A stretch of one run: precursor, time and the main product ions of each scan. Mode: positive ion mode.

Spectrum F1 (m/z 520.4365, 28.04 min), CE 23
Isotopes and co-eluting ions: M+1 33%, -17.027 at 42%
138.150 | 84 / 267.880 | 86 / 284.163 | 100 / 357.132 | 93

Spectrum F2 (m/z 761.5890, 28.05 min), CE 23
80.948 | 28 / 144.050 | 26 / 150.043 | 27 / 184.074 | 100 / 222.084 | 25 / 256.828 | 25 / 281.052 | 29 / 299.063 | 73 / 300.064 | 69 / 301.060 | 70 / 356.070 | 35 / 357.069 | 47 / 359.029 | 30 / 387.215 | 31 / 391.972 | 23 / 430.091 | 35 / 431.088 | 43 / 504.108 | 39 / 505.105 | 40 / 506.107 | 47 / 680.972 | 29 / 761.589 | 47

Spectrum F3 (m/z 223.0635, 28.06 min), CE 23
134.932 | 19 / 162.991 | 17 / 202.066 | 27 / 223.063 | 100

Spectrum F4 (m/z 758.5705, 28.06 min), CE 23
149.045 | 12 / 167.056 | 11 / 184.073 | 7 / 221.084 | 18 / 225.044 | 10 / 239.095 | 19 / 281.051 | 32 / 282.052 | 5 / 295.104 | 7 / 299.062 | 100 / 300.063 | 10 / 341.018 | 9 / 355.070 | 48 / 356.070 | 5 / 359.028 | 33 / 360.030 | 6 / 415.037 | 46 / 416.040 | 8 / 429.089 | 50 / 430.090 | 10 / 503.107 | 55 / 504.108 | 14

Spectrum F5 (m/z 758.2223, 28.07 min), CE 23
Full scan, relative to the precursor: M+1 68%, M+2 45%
115.970 | 4 / 149.045 | 9 / 167.056 | 13 / 175.912 | 4 / 183.949 | 4 / 221.085 | 13 / 225.043 | 8 / 239.094 | 20 / 249.735 | 4 / 281.051 | 30 / 295.104 | 6 / 299.062 | 100 / 320.333 | 4 / 341.019 | 12 / 355.070 | 37 / 359.029 | 37 / 369.125 | 5 / 384.990 | 4 / 415.037 | 36 / 429.088 | 63 / 503.107 | 50 / 758.220 | 13

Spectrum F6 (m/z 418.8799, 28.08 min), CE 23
69.979 | 70 / 88.978 | 100 / 172.214 | 68 / 192.224 | 70 / 295.305 | 71

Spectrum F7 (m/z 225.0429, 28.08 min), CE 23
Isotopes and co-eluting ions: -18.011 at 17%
61.939 | 25 / 138.024 | 31 / 157.981 | 27 / 202.089 | 55 / 225.043 | 100

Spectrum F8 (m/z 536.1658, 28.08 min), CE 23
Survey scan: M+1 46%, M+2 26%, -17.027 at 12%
61.012 | 18 / 61.079 | 20 / 68.942 | 19 / 97.118 | 23 / 98.956 | 19 / 109.097 | 20 / 182.031 | 18 / 249.945 | 22 / 272.236 | 18 / 281.051 | 31 / 290.179 | 22 / 297.896 | 18 / 299.062 | 100 / 403.903 | 20 / 503.108 | 38

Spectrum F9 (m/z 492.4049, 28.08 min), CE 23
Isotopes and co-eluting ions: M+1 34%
55.219 | 82 / 56.079 | 93 / 58.267 | 77 / 62.456 | 89 / 68.584 | 90 / 74.769 | 78 / 77.531 | 91 / 78.858 | 90 / 81.410 | 85 / 85.085 | 86 / 110.382 | 77 / 125.245 | 88 / 141.494 | 89 / 178.335 | 100 / 409.214 | 87

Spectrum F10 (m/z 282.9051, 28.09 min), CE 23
88.029 | 100 / 130.026 | 68 / 156.804 | 66 / 242.723 | 84 / 268.248 | 68

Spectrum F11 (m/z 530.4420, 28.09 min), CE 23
94.021 | 78 / 128.110 | 79 / 151.189 | 78 / 243.818 | 79 / 283.352 | 80 / 332.321 | 85 / 370.050 | 100

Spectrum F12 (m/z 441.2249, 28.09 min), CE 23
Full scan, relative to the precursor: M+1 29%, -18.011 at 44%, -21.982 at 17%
102.111 | 3 / 113.130 | 3 / 128.988 | 3 / 130.830 | 3 / 148.969 | 3 / 227.039 | 3 / 441.225 | 100

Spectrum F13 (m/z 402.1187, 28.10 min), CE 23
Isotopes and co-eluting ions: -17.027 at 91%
50.878 | 66 / 60.590 | 67 / 63.286 | 73 / 71.499 | 68 / 78.567 | 67 / 80.832 | 80 / 88.865 | 74 / 90.270 | 74 / 159.705 | 100 / 161.345 | 69 / 227.280 | 67

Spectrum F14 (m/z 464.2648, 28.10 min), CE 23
177.855 | 100 / 310.908 | 93 / 346.077 | 93 / 350.424 | 100 / 357.381 | 95 / 391.357 | 100

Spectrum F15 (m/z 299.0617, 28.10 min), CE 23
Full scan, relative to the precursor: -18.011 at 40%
123.090 | 100 / 180.031 | 93 / 273.204 | 98

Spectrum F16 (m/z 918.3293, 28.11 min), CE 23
246.798 | 55 / 325.114 | 100 / 406.460 | 55 / 486.162 | 53 / 582.228 | 56 / 634.282 | 66 / 670.050 | 67

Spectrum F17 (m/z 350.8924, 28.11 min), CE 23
72.084 | 37 / 82.083 | 37 / 90.977 | 100 / 101.093 | 36 / 103.982 | 41 / 162.167 | 38 / 185.896 | 39 / 211.182 | 41 / 282.905 | 85

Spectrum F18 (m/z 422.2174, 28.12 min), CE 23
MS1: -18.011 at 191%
54.313 | 84 / 54.740 | 87 / 59.275 | 100 / 59.402 | 96 / 83.574 | 96 / 87.253 | 98 / 110.402 | 97 / 110.424 | 97 / 118.065 | 86 / 129.573 | 90 / 138.190 | 92

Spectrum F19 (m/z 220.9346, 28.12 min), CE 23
80.985 | 46 / 87.100 | 47 / 90.977 | 100 / 115.033 | 41 / 122.997 | 52 / 156.811 | 37

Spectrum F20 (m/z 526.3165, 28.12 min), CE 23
87.069 | 81 / 153.052 | 100 / 167.182 | 82 / 240.113 | 90 / 260.008 | 82 / 364.257 | 84 / 396.735 | 85 / 464.916 | 79

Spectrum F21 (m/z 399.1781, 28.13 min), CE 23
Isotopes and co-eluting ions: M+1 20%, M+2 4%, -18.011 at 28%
69.090 | 2 / 168.840 | 1 / 264.282 | 2 / 399.178 | 100

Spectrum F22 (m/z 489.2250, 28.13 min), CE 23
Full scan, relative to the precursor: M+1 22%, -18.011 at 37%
62.046 | 6 / 75.873 | 6 / 168.018 | 8 / 204.988 | 8 / 360.674 | 7 / 489.224 | 100

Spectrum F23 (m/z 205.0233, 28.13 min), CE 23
88.978 | 18 / 159.069 | 17 / 174.224 | 13 / 190.813 | 15 / 205.023 | 100

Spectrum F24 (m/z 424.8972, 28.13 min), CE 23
53.061 | 100 / 94.919 | 89 / 118.042 | 88 / 143.090 | 87 / 273.112 | 89 / 313.890 | 99 / 397.894 | 95

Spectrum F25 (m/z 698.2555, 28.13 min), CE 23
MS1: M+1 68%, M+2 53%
92.127 | 76 / 115.925 | 63 / 223.917 | 63 / 295.103 | 83 / 369.120 | 100 / 680.662 | 72

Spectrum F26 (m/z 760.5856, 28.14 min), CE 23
149.045 | 17 / 184.073 | 55 / 222.084 | 16 / 239.095 | 28 / 281.052 | 37 / 282.052 | 14 / 299.062 | 100 / 300.062 | 49 / 301.060 | 39 / 355.070 | 25 / 356.071 | 16 / 357.069 | 26 / 359.028 | 29 / 360.029 | 15 / 415.038 | 18 / 416.039 | 19 / 417.036 | 38 / 429.089 | 22 / 430.089 | 23 / 431.085 | 55 / 504.109 | 18 / 505.106 | 50

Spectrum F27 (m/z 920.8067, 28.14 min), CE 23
179.109 | 100 / 245.922 | 88 / 254.288 | 86 / 255.889 | 86 / 259.322 | 88 / 360.110 | 93 / 391.892 | 83 / 719.421 | 93

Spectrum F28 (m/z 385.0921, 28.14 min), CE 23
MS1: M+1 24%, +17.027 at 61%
51.913 | 12 / 56.077 | 10 / 117.031 | 12 / 208.261 | 12 / 309.882 | 14 / 385.092 | 100

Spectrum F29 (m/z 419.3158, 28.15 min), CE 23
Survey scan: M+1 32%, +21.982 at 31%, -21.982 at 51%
64.157 | 84 / 64.617 | 95 / 71.288 | 85 / 81.316 | 84 / 103.736 | 100 / 106.402 | 94 / 126.942 | 77 / 127.362 | 77 / 140.909 | 96 / 206.710 | 78 / 275.224 | 80

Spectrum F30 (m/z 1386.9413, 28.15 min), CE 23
178.076 | 54 / 202.089 | 100 / 351.822 | 52 / 462.015 | 58 / 925.819 | 60 / 982.044 | 71 / 1037.087 | 61 / 1224.026 | 66 / 1304.740 | 63

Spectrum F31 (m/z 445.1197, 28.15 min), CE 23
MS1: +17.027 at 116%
58.077 | 46 / 72.965 | 46 / 87.902 | 40 / 106.078 | 40 / 223.775 | 47 / 359.027 | 100 / 374.011 | 41 / 426.850 | 38

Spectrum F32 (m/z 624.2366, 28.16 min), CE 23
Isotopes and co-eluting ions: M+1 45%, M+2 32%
67.934 | 77 / 76.032 | 96 / 124.932 | 73 / 133.140 | 79 / 168.909 | 76 / 248.290 | 76 / 295.105 | 87 / 304.954 | 95 / 357.883 | 100 / 437.031 | 92 / 448.183 | 90 / 520.625 | 78

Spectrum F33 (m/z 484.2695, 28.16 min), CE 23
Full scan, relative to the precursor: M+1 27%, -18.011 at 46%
52.577 | 38 / 80.630 | 42 / 118.720 | 43 / 123.214 | 39 / 484.275 | 100

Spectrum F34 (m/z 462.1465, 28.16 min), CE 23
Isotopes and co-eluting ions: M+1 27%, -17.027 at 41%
88.166 | 99 / 99.621 | 97 / 100.121 | 85 / 104.196 | 86 / 106.610 | 85 / 125.239 | 89 / 128.214 | 100 / 298.162 | 92

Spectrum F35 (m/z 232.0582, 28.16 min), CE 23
76.940 | 14 / 83.062 | 14 / 103.982 | 15 / 133.075 | 14 / 232.058 | 100

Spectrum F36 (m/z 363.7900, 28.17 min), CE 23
64.047 | 94 / 96.888 | 91 / 127.139 | 100

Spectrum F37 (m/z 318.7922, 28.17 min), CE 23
53.992 | 100 / 75.018 | 93 / 299.897 | 89 / 308.068 | 82

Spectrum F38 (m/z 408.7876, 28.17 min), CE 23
56.900 | 95 / 63.047 | 78 / 71.897 | 84 / 88.940 | 88 / 115.975 | 90 / 196.188 | 100 / 208.119 | 94 / 233.256 | 86

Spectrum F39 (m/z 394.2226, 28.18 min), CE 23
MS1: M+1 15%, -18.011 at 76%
54.082 | 82 / 104.086 | 72 / 129.066 | 78 / 161.196 | 75 / 172.829 | 65 / 216.968 | 100 / 383.354 | 87

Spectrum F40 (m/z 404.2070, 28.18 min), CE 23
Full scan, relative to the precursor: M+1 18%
73.031 | 74 / 88.978 | 81 / 192.170 | 76 / 202.087 | 100 / 214.879 | 87 / 256.965 | 80

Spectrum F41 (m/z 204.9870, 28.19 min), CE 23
48.985 | 13 / 50.052 | 13 / 86.890 | 14 / 91.974 | 14 / 133.061 | 16 / 204.987 | 100

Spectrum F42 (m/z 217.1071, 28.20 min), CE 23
85.912 | 18 / 90.962 | 18 / 118.033 | 19 / 155.070 | 22 / 217.108 | 100

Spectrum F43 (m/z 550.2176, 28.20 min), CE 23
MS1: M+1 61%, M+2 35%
67.433 | 96 / 68.319 | 100 / 69.830 | 85 / 120.757 | 93 / 142.633 | 86 / 245.536 | 88 / 311.449 | 95 / 438.069 | 84 / 470.006 | 91 / 525.943 | 97

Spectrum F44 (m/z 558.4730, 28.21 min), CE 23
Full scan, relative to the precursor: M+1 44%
61.159 | 49 / 70.374 | 50 / 91.910 | 57 / 92.373 | 51 / 93.340 | 52 / 102.620 | 56 / 180.156 | 53 / 202.089 | 100

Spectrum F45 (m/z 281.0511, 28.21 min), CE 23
85.983 | 19 / 97.120 | 19 / 100.048 | 22 / 189.809 | 22 / 203.085 | 100 / 211.821 | 22 / 245.955 | 21 / 254.900 | 23 / 281.048 | 24

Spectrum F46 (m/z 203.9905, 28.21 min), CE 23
140.973 | 12 / 169.931 | 11 / 175.219 | 13 / 203.991 | 100

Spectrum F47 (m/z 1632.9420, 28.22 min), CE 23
164.967 | 79 / 300.010 | 77 / 629.749 | 92 / 1275.365 | 100

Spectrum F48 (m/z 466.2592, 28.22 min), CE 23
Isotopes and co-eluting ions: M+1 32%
83.092 | 95 / 224.159 | 87 / 306.979 | 84 / 403.327 | 100

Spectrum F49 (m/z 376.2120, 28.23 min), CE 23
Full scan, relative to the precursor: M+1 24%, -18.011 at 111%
75.995 | 63 / 88.978 | 100 / 103.073 | 59 / 104.951 | 56 / 127.086 | 70 / 145.079 | 66 / 246.902 | 68

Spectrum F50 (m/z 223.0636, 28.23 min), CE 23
65.982 | 20 / 203.852 | 26 / 223.064 | 100

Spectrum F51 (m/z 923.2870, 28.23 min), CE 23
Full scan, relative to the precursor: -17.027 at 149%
377.757 | 11 / 410.103 | 10 / 513.754 | 9 / 923.281 | 100

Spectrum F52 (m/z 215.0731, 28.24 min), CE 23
85.996 | 60 / 106.928 | 54 / 186.922 | 56 / 188.957 | 59 / 204.934 | 100

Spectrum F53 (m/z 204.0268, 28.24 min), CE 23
88.096 | 14 / 114.107 | 13 / 204.027 | 100

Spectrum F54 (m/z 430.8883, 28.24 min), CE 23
128.880 | 31 / 237.222 | 32 / 247.290 | 31 / 253.046 | 30 / 254.232 | 36 / 360.027 | 71 / 361.026 | 100

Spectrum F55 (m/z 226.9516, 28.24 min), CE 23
54.944 | 53 / 57.534 | 47 / 74.024 | 49 / 95.480 | 55 / 96.692 | 61 / 114.452 | 51 / 157.269 | 48 / 157.581 | 51 / 202.065 | 100 / 222.598 | 63

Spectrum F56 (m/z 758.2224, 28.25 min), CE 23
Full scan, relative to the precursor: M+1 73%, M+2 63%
88.978 | 6 / 149.045 | 9 / 167.056 | 11 / 188.108 | 4 / 221.085 | 11 / 225.043 | 8 / 239.095 | 19 / 241.212 | 5 / 281.051 | 34 / 295.063 | 4 / 295.104 | 10 / 299.062 | 100 / 341.018 | 9 / 355.070 | 46 / 359.029 | 44 / 415.036 | 38 / 429.089 | 55 / 503.107 | 62 / 758.229 | 8

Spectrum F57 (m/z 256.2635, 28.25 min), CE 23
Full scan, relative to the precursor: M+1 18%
98.950 | 1 / 256.263 | 100

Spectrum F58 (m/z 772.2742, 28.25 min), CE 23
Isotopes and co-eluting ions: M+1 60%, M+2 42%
135.159 | 92 / 138.116 | 99 / 193.083 | 96 / 216.998 | 96 / 221.086 | 96 / 278.136 | 92 / 431.407 | 94 / 454.058 | 100 / 454.398 | 92 / 647.867 | 99 / 730.769 | 84

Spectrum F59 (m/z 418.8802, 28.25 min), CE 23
68.898 | 82 / 180.890 | 91 / 242.995 | 100 / 258.093 | 88 / 332.405 | 99

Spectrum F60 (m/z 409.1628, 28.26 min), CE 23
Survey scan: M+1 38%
69.899 | 29 / 126.935 | 27 / 153.000 | 28 / 174.095 | 31 / 318.792 | 36 / 409.162 | 100

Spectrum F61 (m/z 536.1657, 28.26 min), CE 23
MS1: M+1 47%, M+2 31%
69.035 | 36 / 72.922 | 43 / 86.868 | 34 / 154.924 | 41 / 157.127 | 43 / 228.880 | 38 / 265.908 | 35 / 281.051 | 64 / 299.061 | 100 / 301.757 | 44 / 389.995 | 40 / 447.130 | 40

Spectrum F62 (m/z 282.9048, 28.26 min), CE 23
68.987 | 95 / 98.085 | 100 / 121.090 | 90 / 210.200 | 88 / 275.816 | 79

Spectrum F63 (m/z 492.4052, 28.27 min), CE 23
67.946 | 87 / 78.091 | 87 / 209.899 | 100 / 212.879 | 86 / 368.195 | 91

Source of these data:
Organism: Homo sapiens
Mass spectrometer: Thermo Orbitrap Exploris 240
Material: cultured fibroblast cells
Treatment: HCMV infection (TB40/E-GFP)
Time: 24 hours post infection
Strain: HFF-hTERT fibroblasts
Sample: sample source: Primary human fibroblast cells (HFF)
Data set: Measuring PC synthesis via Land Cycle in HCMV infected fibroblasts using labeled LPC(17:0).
